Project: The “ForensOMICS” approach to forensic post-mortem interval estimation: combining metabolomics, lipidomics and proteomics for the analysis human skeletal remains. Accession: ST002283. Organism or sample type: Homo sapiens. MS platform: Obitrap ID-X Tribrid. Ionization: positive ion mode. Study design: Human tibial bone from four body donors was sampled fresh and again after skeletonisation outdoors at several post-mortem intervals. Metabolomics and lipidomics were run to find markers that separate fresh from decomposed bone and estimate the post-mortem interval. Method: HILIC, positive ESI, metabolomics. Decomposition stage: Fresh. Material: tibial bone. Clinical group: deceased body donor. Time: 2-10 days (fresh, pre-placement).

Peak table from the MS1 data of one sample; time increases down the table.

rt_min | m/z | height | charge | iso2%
5.38 | 298.139 | 6.0e4 | - | -
5.38 | 865.595 | 5.7e4 | - | -
5.38 | 597.750 | 5.0e4 | - | -
5.38 | 837.088 | 4.9e4 | - | -
5.40 | 201.134 | 7.7e4 | - | -
5.40 | 323.132 | 5.2e4 | - | -
5.41 | 105.104 | 2.4e5 | - | -
5.41 | 204.134 | 1.5e5 | - | -
5.41 | 555.854 | 6.8e4 | - | -
5.41 | 480.425 | 6.0e4 | - | -
5.42 | 797.497 | 1.5e5 | - | -
5.42 | 775.483 | 1.2e5 | - | -
5.42 | 103.807 | 1.2e5 | - | -
5.42 | 771.050 | 1.2e5 | - | -
5.42 | 568.734 | 8.8e4 | - | -
5.42 | 921.690 | 6.8e4 | - | -
5.42 | 880.614 | 6.6e4 | - | -
5.42 | 877.664 | 6.6e4 | - | -
5.42 | 863.536 | 6.3e4 | - | -
5.42 | 815.076 | 6.3e4 | - | -
5.42 | 524.451 | 5.3e4 | - | -
5.42 | 332.330 | 5.2e4 | - | -
5.42 | 885.549 | 5.0e4 | - | -
5.43 | 791.558 | 3.3e5 | - | -
5.43 | 696.436 | 9.6e4 | - | -
5.43 | 552.482 | 8.4e4 | - | -
5.43 | 924.139 | 5.3e4 | - | -
5.43 | 842.024 | 5.2e4 | - | -
5.44 | 103.807 | 1.9e5 | - | -
5.45 | 552.350 | 2.0e5 | - | -
5.45 | 268.103 | 9.2e4 | - | -
5.45 | 495.813 | 8.8e4 | - | -
5.45 | 384.295 | 7.7e4 | - | -
5.46 | 207.206 | 3.5e5 | - | -
5.46 | 548.392 | 3.3e5 | - | -
5.46 | 948.717 | 3.1e5 | - | -
5.46 | 577.742 | 3.0e5 | - | -
5.46 | 202.077 | 2.1e5 | - | -
5.47 | 139.987 | 7.0e4 | - | -
5.48 | 364.159 | 1.4e5 | - | -
5.48 | 448.216 | 9.0e4 | - | -
5.49 | 858.601 | 3.7e5 | - | -
5.49 | 567.360 | 3.7e5 | - | -
5.49 | 621.391 | 3.6e5 | - | -
5.49 | 327.201 | 3.6e5 | - | -
5.49 | 797.496 | 3.6e5 | - | -
5.49 | 684.560 | 3.5e5 | - | -
5.49 | 607.429 | 3.5e5 | - | -
5.49 | 537.675 | 3.3e5 | - | -
5.49 | 705.009 | 3.3e5 | - | -
5.49 | 821.569 | 3.3e5 | 2 | -
5.49 | 326.377 | 3.2e5 | - | -
5.49 | 687.431 | 3.2e5 | - | -
5.49 | 832.633 | 3.2e5 | - | -
5.49 | 904.690 | 3.2e5 | - | -
5.49 | 144.982 | 3.2e5 | - | -
5.49 | 775.984 | 3.0e5 | - | -
5.49 | 491.373 | 2.9e5 | - | -
5.49 | 104.406 | 2.6e5 | - | -
5.49 | 483.376 | 2.6e5 | - | -
5.49 | 565.357 | 2.4e5 | - | -
5.50 | 426.234 | 1.8e5 | - | -
5.50 | 104.408 | 1.3e5 | - | -
5.50 | 901.623 | 1.1e5 | - | -
5.50 | 325.150 | 8.1e4 | - | -
5.51 | 105.105 | 3.4e5 | - | -
5.51 | 992.743 | 2.1e5 | - | -
5.51 | 816.639 | 1.9e5 | - | -
5.51 | 523.334 | 1.4e5 | - | -
5.51 | 342.176 | 1.3e5 | - | -
5.51 | 660.985 | 1.1e5 | - | -
5.51 | 636.779 | 1.1e5 | - | -
5.51 | 552.482 | 1.1e5 | - | -
5.53 | 104.095 | 2.4e5 | - | -
5.54 | 308.121 | 8.5e4 | - | -
5.54 | 104.100 | 1.0e5 | - | -
5.55 | 146.081 | 9.8e4 | - | -
5.55 | 104.122 | 5.4e4 | - | -
5.56 | 821.569 | 2.7e5 | - | -
5.56 | 819.509 | 1.6e5 | - | -
5.56 | 682.997 | 1.6e5 | - | -
5.56 | 861.668 | 1.4e5 | - | -
5.56 | 638.972 | 1.3e5 | - | -
5.56 | 607.763 | 1.3e5 | - | -
5.56 | 367.197 | 1.2e5 | - | -
5.56 | 624.956 | 1.1e5 | - | -
5.56 | 800.558 | 1.1e5 | - | -
5.56 | 616.958 | 1.1e5 | - | -
5.56 | 700.555 | 1.1e5 | - | -
5.56 | 924.138 | 1.0e5 | - | -
5.56 | 656.529 | 9.8e4 | - | -
5.56 | 945.648 | 9.7e4 | - | -
5.56 | 902.626 | 9.2e4 | - | -
5.56 | 494.318 | 8.8e4 | - | -
5.56 | 543.339 | 8.4e4 | - | -
5.56 | 611.052 | 8.3e4 | - | -
5.56 | 612.503 | 8.3e4 | 1 | -
5.56 | 887.608 | 7.3e4 | 2 | -
5.56 | 554.392 | 7.2e4 | - | -
5.56 | 804.488 | 6.9e4 | - | -
5.56 | 892.540 | 6.0e4 | - | -
5.56 | 103.955 | 5.7e4 | - | -
5.56 | 908.554 | 5.6e4 | - | -
5.56 | 392.748 | 4.9e4 | - | -
5.57 | 171.123 | 5.7e4 | - | -
5.58 | 651.120 | 7.2e4 | - | -
5.58 | 309.116 | 5.3e4 | - | -
5.60 | 537.534 | 5.6e4 | - | -
5.60 | 280.096 | 5.4e4 | - | -
5.60 | 110.071 | 5.4e4 | - | -
5.60 | 188.091 | 5.3e4 | - | -
5.61 | 276.180 | 6.3e4 | - | -
5.62 | 145.097 | 1.9e5 | - | -
5.62 | 194.117 | 1.8e5 | - | -
5.62 | 124.075 | 5.8e4 | - | -
5.67 | 126.055 | 3.8e5 | - | -
5.68 | 316.197 | 6.6e4 | - | -
5.69 | 227.150 | 1.2e5 | - | -
5.70 | 128.081 | 7.6e4 | - | -
5.70 | 241.203 | 6.3e4 | - | -
5.71 | 413.214 | 5.7e4 | - | -
5.72 | 396.187 | 5.4e4 | - | -
5.73 | 172.133 | 1.4e5 | - | -
5.73 | 390.175 | 1.1e5 | - | -
5.73 | 131.162 | 1.1e5 | - | -
5.73 | 196.144 | 6.5e4 | - | -
5.75 | 368.193 | 2.3e5 | - | -
5.75 | 426.246 | 7.5e4 | - | -
5.75 | 627.434 | 6.7e4 | - | -
5.75 | 273.191 | 5.8e4 | - | -
5.75 | 382.208 | 5.4e4 | - | -
5.76 | 413.250 | 5.0e4 | - | -
5.77 | 190.118 | 1.6e5 | - | -
5.77 | 157.108 | 1.2e5 | - | -
5.77 | 214.118 | 1.0e5 | - | -
5.78 | 231.144 | 2.8e5 | 1 | -
5.78 | 146.117 | 2.3e5 | - | -
5.78 | 173.461 | 1.4e5 | - | -
5.78 | 194.128 | 7.4e4 | - | -
5.78 | 356.192 | 6.2e4 | - | -
5.81 | 126.054 | 3.6e5 | - | -
5.81 | 519.376 | 5.0e4 | - | -
5.82 | 293.112 | 6.6e4 | - | -
5.83 | 143.117 | 9.7e4 | - | -
5.83 | 583.743 | 5.2e4 | - | -
5.89 | 621.769 | 1.1e5 | 3 | -
5.90 | 173.462 | 2.7e5 | - | -
5.90 | 558.415 | 1.1e5 | - | -
5.90 | 305.156 | 8.8e4 | - | -
5.90 | 163.122 | 8.5e4 | - | -
5.90 | 690.995 | 5.8e4 | - | -
5.90 | 261.130 | 5.8e4 | - | -
5.90 | 888.109 | 5.6e4 | - | -
5.90 | 282.144 | 5.0e4 | - | -
5.90 | 277.190 | 4.9e4 | - | -
5.91 | 755.529 | 3.6e5 | 2 | -
5.91 | 344.227 | 3.3e5 | - | -
5.91 | 748.535 | 3.3e5 | - | -
5.91 | 513.386 | 3.2e5 | 2 | -
5.91 | 660.483 | 3.2e5 | - | -
5.91 | 564.357 | 2.9e5 | - | -
5.91 | 777.542 | 2.9e5 | 1 | -
5.91 | 814.073 | 2.9e5 | 2 | -
5.91 | 239.148 | 2.7e5 | 1 | -
5.91 | 857.597 | 2.4e5 | 2 | -
5.91 | 608.384 | 2.4e5 | - | -
5.91 | 144.982 | 2.3e5 | - | -
5.91 | 283.174 | 2.3e5 | 1 | -
5.91 | 335.132 | 2.2e5 | 1 | -
5.91 | 313.150 | 2.0e5 | - | -
5.91 | 304.299 | 2.0e5 | - | -
5.91 | 578.077 | 1.8e5 | 3 | -
5.91 | 992.743 | 1.8e5 | 1 | 19
5.91 | 668.480 | 1.7e5 | - | -
5.91 | 548.726 | 1.7e5 | 3 | -
5.91 | 534.051 | 1.7e5 | - | -
5.91 | 555.352 | 1.6e5 | - | -
5.91 | 822.070 | 1.5e5 | - | -
5.91 | 602.441 | 1.4e5 | - | -
5.91 | 705.010 | 1.4e5 | - | -
5.91 | 538.346 | 1.4e5 | - | -
5.91 | 876.659 | 1.4e5 | 1 | -
5.91 | 592.752 | 1.4e5 | 3 | -
5.91 | 836.587 | 1.3e5 | - | -
5.91 | 964.711 | 1.3e5 | - | -
5.91 | 728.587 | 1.3e5 | 1 | -
5.91 | 482.404 | 1.2e5 | 1 | -
5.91 | 949.721 | 1.2e5 | - | -
5.91 | 570.456 | 1.2e5 | - | -
5.91 | 187.118 | 1.2e5 | - | -
5.91 | 386.203 | 1.1e5 | - | -
5.91 | 843.581 | 1.1e5 | - | -
5.91 | 817.642 | 1.1e5 | - | -
5.91 | 568.477 | 1.1e5 | - | -
5.91 | 788.607 | 1.0e5 | 1 | -
5.91 | 539.383 | 1.0e5 | 3 | -
5.91 | 469.360 | 1.0e5 | - | -
5.91 | 491.875 | 1.0e5 | 2 | -
5.91 | 771.050 | 9.8e4 | - | -
5.91 | 651.454 | 9.3e4 | - | -
